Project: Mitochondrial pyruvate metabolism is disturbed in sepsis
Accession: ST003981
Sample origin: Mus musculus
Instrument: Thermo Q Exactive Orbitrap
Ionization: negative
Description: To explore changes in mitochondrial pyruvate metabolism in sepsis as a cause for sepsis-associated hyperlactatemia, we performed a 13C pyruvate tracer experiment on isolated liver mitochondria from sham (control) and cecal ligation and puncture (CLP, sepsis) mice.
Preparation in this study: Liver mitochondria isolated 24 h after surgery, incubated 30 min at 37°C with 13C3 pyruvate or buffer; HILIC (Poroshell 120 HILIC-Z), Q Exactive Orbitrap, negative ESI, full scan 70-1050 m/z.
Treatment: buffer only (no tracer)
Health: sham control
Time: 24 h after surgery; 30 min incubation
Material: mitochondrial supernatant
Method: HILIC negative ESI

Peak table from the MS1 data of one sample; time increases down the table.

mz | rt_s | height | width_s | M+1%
98.061 | 419 | 5.3e5 | 202 | -
308.206 | 424 | 3.5e5 | 192 | -
303.960 | 424 | 1.7e6 | 134 | -
183.898 | 424 | 5.1e5 | 126 | -
115.921 | 427 | 4.5e6 | 20 | -
280.175 | 428 | 6.9e5 | 186 | -
141.015 | 432 | 5.9e5 | 3 | -
132.067 | 433 | 5.7e5 | 212 | -
115.921 | 434 | 4.8e6 | 6 | -
368.152 | 436 | 6.3e5 | 142 | -
184.896 | 437 | 1.1e6 | 162 | -
211.919 | 443 | 5.4e5 | 160 | -
304.957 | 443 | 3.9e5 | 120 | -
140.986 | 446 | 7.2e5 | 186 | -
410.936 | 448 | 3.3e5 | 162 | -
115.921 | 449 | 5.5e6 | 17 | -
384.964 | 449 | 3.4e5 | 129 | -
134.025 | 449 | 3.9e5 | 621 | -
234.969 | 449 | 3.6e5 | 20 | -
385.962 | 449 | 3.6e5 | 135 | -
155.002 | 451 | 1.0e7 | 39 | -
306.191 | 456 | 4.6e5 | 203 | -
322.185 | 457 | 1.8e6 | 205 | 15
262.165 | 457 | 1.2e6 | 205 | 16
187.010 | 464 | 3.2e5 | 195 | -
140.108 | 467 | 3.2e6 | 131 | -
234.969 | 471 | 3.1e5 | 19 | -
147.030 | 474 | 3.0e5 | 32 | -
113.024 | 474 | 2.0e6 | 126 | -
181.072 | 479 | 3.1e5 | 107 | -
115.921 | 482 | 9.1e6 | 32 | -
234.969 | 482 | 3.1e5 | 10 | -
208.950 | 482 | 5.9e6 | 76 | -
207.952 | 482 | 7.6e5 | 159 | -
345.274 | 482 | 3.7e5 | 66 | -
234.981 | 482 | 3.4e5 | 94 | -
209.004 | 484 | 4.0e5 | 118 | -
234.969 | 485 | 3.3e5 | 14 | -
318.227 | 489 | 1.3e6 | 78 | -
158.119 | 492 | 6.9e6 | 100 | -
338.141 | 493 | 4.5e5 | 67 | -
159.122 | 494 | 6.0e5 | 90 | -
326.109 | 496 | 5.5e5 | 7 | -
134.047 | 496 | 4.3e5 | 9 | -
234.969 | 496 | 3.4e5 | 17 | -
99.006 | 496 | 3.3e5 | 110 | -
141.014 | 496 | 3.3e5 | 30 | -
209.947 | 498 | 3.4e5 | 158 | -
240.121 | 500 | 6.5e5 | 72 | -
236.991 | 500 | 5.6e5 | 107 | -
338.199 | 500 | 5.2e5 | 110 | -
301.126 | 500 | 3.9e5 | 113 | -
116.926 | 501 | 3.5e5 | 40 | -
172.134 | 502 | 8.3e5 | 36 | -
239.871 | 502 | 3.5e5 | 50 | -
236.870 | 502 | 3.3e5 | 53 | -
300.126 | 503 | 3.8e6 | 129 | 11
113.022 | 503 | 3.0e5 | 61 | -
305.022 | 505 | 8.6e5 | 81 | -
202.145 | 505 | 3.3e5 | 34 | -
156.991 | 505 | 9.9e5 | 85 | -
242.872 | 505 | 3.7e5 | 49 | -
240.870 | 507 | 8.0e5 | 51 | -
237.870 | 507 | 5.2e5 | 50 | -
127.996 | 507 | 3.4e5 | 87 | -
223.019 | 509 | 3.0e6 | 83 | -
238.869 | 509 | 6.1e5 | 52 | -
154.947 | 509 | 3.5e5 | 67 | -
171.027 | 511 | 8.0e5 | 67 | -
234.872 | 511 | 5.2e5 | 54 | -
134.895 | 511 | 4.1e5 | 24 | -
172.958 | 512 | 1.7e6 | 89 | -
199.058 | 513 | 5.2e5 | 40 | -
139.038 | 514 | 5.6e5 | 45 | -
201.038 | 514 | 3.1e5 | 27 | -
201.025 | 516 | 3.8e6 | 97 | -
157.012 | 516 | 1.1e6 | 24 | -
272.937 | 516 | 3.5e5 | 35 | -
295.910 | 516 | 3.3e5 | 94 | -
216.853 | 516 | 3.2e5 | 28 | -
400.976 | 516 | 5.3e5 | 97 | -
222.953 | 516 | 4.9e5 | 121 | -
361.003 | 516 | 4.0e5 | 29 | -
117.929 | 517 | 4.8e6 | 85 | 8
94.981 | 517 | 3.2e6 | 83 | -
114.934 | 517 | 2.1e6 | 83 | -
299.005 | 517 | 1.5e6 | 83 | -
143.991 | 517 | 1.2e6 | 47 | -
270.942 | 517 | 1.0e6 | 157 | -
161.914 | 517 | 8.4e5 | 29 | -
156.001 | 517 | 7.9e5 | 116 | -
176.960 | 517 | 3.4e5 | 124 | -
218.958 | 517 | 3.1e5 | 90 | -
251.014 | 517 | 3.0e5 | 39 | -
185.043 | 518 | 4.3e6 | 51 | -
99.009 | 518 | 1.6e6 | 165 | -
221.955 | 518 | 9.0e5 | 108 | -
283.027 | 518 | 8.6e5 | 82 | -
240.968 | 518 | 7.7e5 | 156 | -
203.023 | 518 | 5.8e5 | 85 | -
108.996 | 518 | 4.8e5 | 44 | -
171.986 | 518 | 3.6e5 | 29 | -
153.056 | 518 | 1.5e6 | 74 | -
190.949 | 518 | 1.0e6 | 25 | -
213.038 | 518 | 5.3e5 | 36 | -
212.910 | 518 | 5.2e5 | 121 | -
194.905 | 518 | 3.8e5 | 27 | -
271.939 | 519 | 6.5e6 | 118 | -
169.012 | 519 | 2.0e6 | 43 | -
290.952 | 519 | 1.3e6 | 124 | -
178.973 | 519 | 9.8e5 | 71 | -
213.908 | 519 | 9.3e5 | 131 | -
335.077 | 519 | 8.4e5 | 92 | -
261.028 | 519 | 5.0e5 | 42 | -
202.026 | 519 | 4.9e5 | 75 | -
267.045 | 519 | 4.5e5 | 42 | -
234.969 | 519 | 3.9e5 | 30 | -
249.977 | 519 | 3.7e5 | 169 | -
209.953 | 519 | 3.3e5 | 109 | -
156.005 | 519 | 3.3e5 | 69 | -
318.978 | 519 | 8.0e5 | 114 | -
393.961 | 519 | 4.6e5 | 163 | -
399.978 | 520 | 1.6e6 | 97 | 9
345.970 | 521 | 4.2e5 | 29 | -
362.001 | 521 | 3.4e5 | 28 | -
106.918 | 521 | 3.1e5 | 104 | -
398.981 | 522 | 1.4e6 | 101 | -
401.129 | 522 | 1.0e6 | 91 | -
238.947 | 522 | 6.4e5 | 59 | -
481.982 | 522 | 4.7e5 | 53 | -
316.977 | 522 | 6.6e6 | 130 | -
318.972 | 522 | 2.6e6 | 127 | -
191.947 | 522 | 1.0e6 | 23 | -
334.079 | 522 | 5.0e5 | 85 | -
239.945 | 522 | 4.4e5 | 40 | -
188.017 | 522 | 4.1e5 | 28 | -
223.950 | 522 | 3.6e5 | 132 | -
264.965 | 522 | 3.3e5 | 36 | -
344.972 | 522 | 3.3e5 | 36 | -
317.975 | 523 | 1.1e7 | 116 | -
217.002 | 523 | 1.0e7 | 117 | 6
208.950 | 523 | 6.5e6 | 43 | -
238.968 | 523 | 3.0e6 | 177 | -
218.980 | 523 | 1.7e6 | 51 | -
237.950 | 523 | 1.0e6 | 47 | -
262.970 | 523 | 8.5e5 | 41 | -
89.926 | 523 | 6.8e5 | 159 | -
183.027 | 523 | 5.6e5 | 47 | -
411.934 | 523 | 5.6e5 | 161 | -
192.955 | 523 | 4.8e5 | 54 | -
199.028 | 523 | 4.8e5 | 45 | -
192.945 | 523 | 4.6e5 | 20 | -
320.949 | 523 | 4.4e5 | 33 | -
319.952 | 523 | 4.3e5 | 29 | -
146.966 | 523 | 3.4e5 | 10 | -
288.898 | 523 | 3.4e5 | 159 | -
102.056 | 523 | 3.3e5 | 348 | -
177.958 | 523 | 3.1e5 | 120 | -
381.007 | 523 | 3.1e5 | 53 | -
435.945 | 523 | 4.6e5 | 128 | -
143.021 | 523 | 4.1e5 | 74 | -
169.050 | 523 | 3.5e5 | 99 | -
272.952 | 523 | 3.2e5 | 17 | -
136.991 | 523 | 3.1e5 | 74 | -
291.987 | 524 | 5.3e5 | 56 | -
279.001 | 524 | 5.0e5 | 79 | -
320.970 | 524 | 3.9e5 | 114 | -
236.976 | 524 | 2.2e6 | 162 | -
219.978 | 524 | 1.6e6 | 45 | -
175.962 | 524 | 8.8e5 | 132 | -
317.980 | 524 | 7.0e5 | 83 | -
220.976 | 524 | 6.8e5 | 34 | -
233.994 | 524 | 6.3e5 | 32 | -
301.980 | 524 | 5.2e5 | 27 | -
90.924 | 524 | 3.7e5 | 131 | -
91.921 | 524 | 3.1e5 | 108 | -
412.932 | 525 | 4.5e5 | 158 | -
300.982 | 525 | 3.9e5 | 35 | -
263.968 | 526 | 6.0e5 | 38 | -
191.984 | 526 | 5.2e5 | 125 | -
234.981 | 526 | 3.9e5 | 43 | -
237.974 | 526 | 1.4e6 | 173 | -
368.152 | 526 | 1.2e6 | 9 | -
202.949 | 526 | 3.2e5 | 30 | -
345.274 | 527 | 6.6e5 | 5 | -
127.001 | 528 | 4.7e6 | 217 | -
318.227 | 529 | 4.4e6 | 97 | 16
304.211 | 529 | 9.0e5 | 10 | -
153.924 | 529 | 4.3e5 | 8 | -
323.227 | 529 | 3.3e5 | 12 | -
279.915 | 529 | 3.0e5 | 9 | -
294.183 | 530 | 1.3e6 | 8 | -
310.105 | 530 | 6.4e5 | 12 | -
189.882 | 530 | 3.1e6 | 6 | -
298.141 | 530 | 1.4e6 | 9 | -
129.871 | 530 | 1.0e6 | 5 | -
130.868 | 530 | 7.3e5 | 6 | -
255.821 | 530 | 6.4e5 | 4 | -
274.151 | 530 | 6.3e5 | 6 | -
300.138 | 530 | 4.8e5 | 9 | -
190.879 | 530 | 3.9e5 | 5 | -
210.931 | 531 | 5.0e6 | 8 | 6
187.885 | 531 | 4.8e6 | 7 | -
163.840 | 531 | 3.0e6 | 6 | -
165.837 | 531 | 2.8e6 | 6 | -
197.808 | 531 | 2.2e6 | 3 | -
134.895 | 531 | 2.0e6 | 5 | -
195.811 | 531 | 1.8e6 | 3 | -
127.874 | 531 | 1.7e6 | 5 | -
270.139 | 531 | 1.7e6 | 6 | 14
232.087 | 531 | 1.2e6 | 6 | -
186.887 | 531 | 1.2e6 | 6 | -
70.946 | 531 | 1.2e6 | 5 | -
72.943 | 531 | 1.2e6 | 5 | -
199.805 | 531 | 1.1e6 | 3 | -
92.928 | 531 | 9.6e5 | 6 | -
164.839 | 531 | 9.3e5 | 5 | -
234.084 | 531 | 9.2e5 | 6 | -
162.842 | 531 | 9.0e5 | 5 | -
272.154 | 531 | 8.8e5 | 6 | -
214.924 | 531 | 8.3e5 | 8 | -
257.818 | 531 | 6.9e5 | 3 | -
94.925 | 531 | 6.8e5 | 6 | -
188.884 | 531 | 6.5e5 | 6 | -
129.869 | 531 | 6.4e5 | 6 | -
136.892 | 531 | 5.7e5 | 5 | -
124.894 | 531 | 5.3e5 | 8 | -
153.869 | 531 | 5.0e5 | 4 | -
131.866 | 531 | 4.6e5 | 5 | -
192.958 | 531 | 4.1e5 | 8 | -
164.838 | 531 | 3.6e5 | 4 | -
188.882 | 531 | 3.4e5 | 6 | -
216.092 | 531 | 3.2e5 | 5 | -
166.835 | 531 | 3.0e5 | 4 | -
211.929 | 531 | 8.6e6 | 21 | -
213.926 | 531 | 2.9e6 | 14 | -
128.871 | 531 | 1.4e6 | 6 | -
167.834 | 531 | 8.8e5 | 6 | -
322.169 | 531 | 5.9e5 | 6 | -
125.892 | 531 | 5.8e5 | 16 | -
191.879 | 531 | 4.9e5 | 6 | -
296.180 | 531 | 4.5e5 | 8 | -
215.032 | 531 | 3.6e5 | 12 | -
294.110 | 531 | 3.6e5 | 9 | -
196.111 | 531 | 3.2e5 | 5 | -
321.230 | 532 | 1.0e6 | 11 | 21
292.095 | 532 | 5.8e5 | 10 | -
292.933 | 532 | 4.6e5 | 23 | -
330.131 | 532 | 3.9e5 | 9 | -
324.166 | 532 | 3.9e5 | 6 | -
224.069 | 532 | 3.8e5 | 8 | -
184.905 | 533 | 8.4e5 | 16 | -
118.969 | 533 | 9.7e5 | 9 | -
132.954 | 533 | 5.0e5 | 8 | -
212.932 | 533 | 3.9e5 | 12 | -
212.087 | 533 | 3.9e5 | 12 | -
197.022 | 533 | 3.8e5 | 10 | -
151.918 | 533 | 3.1e5 | 7 | -
116.972 | 534 | 2.7e6 | 9 | -
293.931 | 534 | 2.0e6 | 32 | -
130.957 | 534 | 1.3e6 | 8 | -
210.090 | 534 | 1.1e6 | 12 | -
160.999 | 534 | 6.8e5 | 9 | -
295.928 | 534 | 6.6e5 | 30 | -
119.947 | 534 | 3.2e5 | 8 | -
194.095 | 534 | 1.8e6 | 12 | 9
195.934 | 534 | 3.6e5 | 32 | -
278.188 | 534 | 3.3e5 | 11 | -
72.993 | 535 | 1.4e6 | 168 | -
346.294 | 537 | 7.2e5 | 96 | -
335.077 | 537 | 4.4e5 | 18 | -
212.910 | 537 | 3.2e5 | 24 | -
233.994 | 537 | 4.8e5 | 49 | -
399.978 | 538 | 8.7e5 | 29 | -
118.030 | 538 | 7.4e5 | 678 | -
185.012 | 538 | 3.5e5 | 15 | -
147.020 | 538 | 1.2e6 | 474 | -
205.963 | 538 | 8.7e5 | 14 | -
345.274 | 538 | 7.4e5 | 75 | -
188.129 | 538 | 5.0e5 | 154 | -
206.960 | 538 | 3.9e5 | 15 | -
169.050 | 538 | 3.5e5 | 3 | -
213.908 | 539 | 4.6e5 | 30 | -
122.907 | 540 | 4.3e5 | 29 | -
204.965 | 540 | 9.4e5 | 15 | -
174.002 | 540 | 3.2e5 | 14 | -
171.027 | 541 | 2.6e6 | 19 | -
338.141 | 541 | 6.7e5 | 83 | -
139.080 | 541 | 3.0e6 | 13 | -
201.038 | 541 | 5.0e5 | 76 | -
138.074 | 541 | 3.6e5 | 13 | -
132.030 | 542 | 3.8e5 | 130 | -
156.001 | 542 | 7.6e5 | 198 | -
232.996 | 542 | 5.0e5 | 46 | -
128.035 | 543 | 2.4e6 | 135 | -
240.121 | 543 | 3.2e5 | 54 | -
146.046 | 544 | 1.6e6 | 157 | -
215.053 | 545 | 4.9e5 | 17 | -
199.022 | 545 | 7.7e5 | 36 | -
263.968 | 546 | 4.8e5 | 73 | -
199.028 | 548 | 4.9e5 | 106 | -
169.050 | 549 | 3.9e5 | 12 | -
368.152 | 549 | 1.1e6 | 83 | -
338.199 | 549 | 3.0e5 | 58 | -
267.045 | 551 | 5.2e5 | 102 | -
264.108 | 551 | 4.8e5 | 17 | -
96.970 | 553 | 5.4e6 | 119 | -
186.046 | 553 | 4.1e5 | 116 | -
156.998 | 555 | 4.9e5 | 123 | -
181.072 | 555 | 3.1e5 | 282 | -
301.125 | 555 | 3.1e5 | 77 | -
300.126 | 556 | 2.7e6 | 90 | 11
125.024 | 556 | 4.3e5 | 4 | -
146.966 | 556 | 3.7e5 | 8 | -
78.959 | 559 | 9.8e5 | 98 | -
125.024 | 561 | 3.6e5 | 5 | -
130.944 | 565 | 8.8e6 | 34 | -
119.035 | 565 | 5.4e6 | 205 | -
157.012 | 566 | 1.1e6 | 93 | -
305.022 | 566 | 7.5e5 | 87 | -
100.004 | 567 | 6.4e5 | 230 | -
125.024 | 567 | 3.8e5 | 5 | -
223.019 | 568 | 2.9e6 | 116 | -
122.025 | 568 | 5.9e6 | 249 | 7
94.981 | 568 | 3.9e6 | 179 | -
99.009 | 568 | 1.9e6 | 316 | -
139.038 | 568 | 1.1e6 | 120 | -
162.020 | 568 | 9.8e5 | 182 | -
136.040 | 568 | 9.0e5 | 498 | -
164.895 | 568 | 5.7e5 | 163 | -
119.025 | 568 | 4.8e5 | 141 | -
123.009 | 568 | 4.5e5 | 209 | -
146.966 | 568 | 4.3e5 | 7 | -
112.004 | 568 | 3.5e5 | 87 | -
160.893 | 569 | 1.0e6 | 179 | -
240.870 | 569 | 9.7e5 | 126 | -
178.973 | 569 | 8.9e5 | 79 | -
173.104 | 569 | 3.7e5 | 104 | -
136.991 | 569 | 3.1e5 | 170 | -
302.232 | 570 | 2.0e6 | 175 | -
401.129 | 570 | 1.1e6 | 119 | 18
274.129 | 574 | 8.5e5 | 87 | -
204.904 | 574 | 7.5e5 | 125 | -
94.030 | 575 | 2.4e6 | 826 | -
174.113 | 575 | 1.8e6 | 296 | -
163.004 | 575 | 3.6e5 | 32 | -
171.020 | 575 | 3.5e5 | 174 | -
200.903 | 575 | 3.0e5 | 118 | -
202.903 | 577 | 5.0e5 | 148 | -
173.045 | 578 | 4.0e5 | 262 | -
95.025 | 579 | 3.0e5 | 522 | -
75.009 | 581 | 8.3e6 | 168 | -
105.019 | 581 | 7.6e5 | 159 | -
125.024 | 581 | 4.0e5 | 14 | -
127.015 | 582 | 3.9e5 | 161 | -
239.871 | 583 | 3.8e5 | 119 | -
303.235 | 586 | 4.1e5 | 112 | -
324.176 | 586 | 3.9e5 | 35 | -
236.870 | 586 | 3.7e5 | 112 | -
179.056 | 589 | 1.2e6 | 386 | -
147.030 | 589 | 5.1e5 | 59 | -
171.030 | 592 | 1.2e6 | 101 | -
169.062 | 593 | 9.4e5 | 167 | -
110.025 | 593 | 5.7e5 | 169 | -
109.029 | 593 | 4.0e5 | 205 | -
349.196 | 593 | 3.5e5 | 60 | -
149.024 | 594 | 3.9e5 | 228 | -
154.996 | 596 | 5.7e5 | 144 | -
185.043 | 596 | 5.6e6 | 125 | -
145.062 | 596 | 1.3e6 | 151 | -
111.009 | 596 | 1.1e6 | 576 | -
156.895 | 596 | 9.7e5 | 161 | -
130.051 | 596 | 6.2e5 | 203 | -
144.967 | 596 | 5.9e5 | 64 | -
158.893 | 596 | 5.8e5 | 117 | -
125.024 | 596 | 4.9e5 | 6 | -
119.947 | 596 | 3.0e5 | 104 | -
161.894 | 597 | 6.0e5 | 172 | -
203.904 | 599 | 3.1e5 | 117 | -
171.103 | 599 | 6.5e5 | 279 | -
137.024 | 599 | 6.0e5 | 234 | -
92.975 | 599 | 4.4e5 | 146 | -
184.007 | 599 | 3.6e5 | 160 | -
206.906 | 599 | 3.3e5 | 110 | -
92.034 | 599 | 3.1e5 | 154 | -
163.061 | 599 | 3.0e5 | 465 | -
238.869 | 600 | 7.1e5 | 127 | -
164.002 | 600 | 6.3e5 | 14 | -
242.872 | 600 | 3.8e5 | 120 | -
170.015 | 600 | 3.8e5 | 54 | -
185.006 | 601 | 5.4e5 | 79 | -
237.871 | 601 | 6.8e5 | 120 | -
220.898 | 601 | 3.3e5 | 135 | -
130.944 | 602 | 1.1e7 | 31 | -
169.012 | 602 | 6.1e6 | 97 | -
213.038 | 602 | 1.7e6 | 99 | -
162.893 | 602 | 1.5e6 | 180 | -
234.871 | 604 | 6.1e5 | 106 | -
118.927 | 604 | 1.1e6 | 135 | -
251.014 | 604 | 7.7e5 | 138 | -
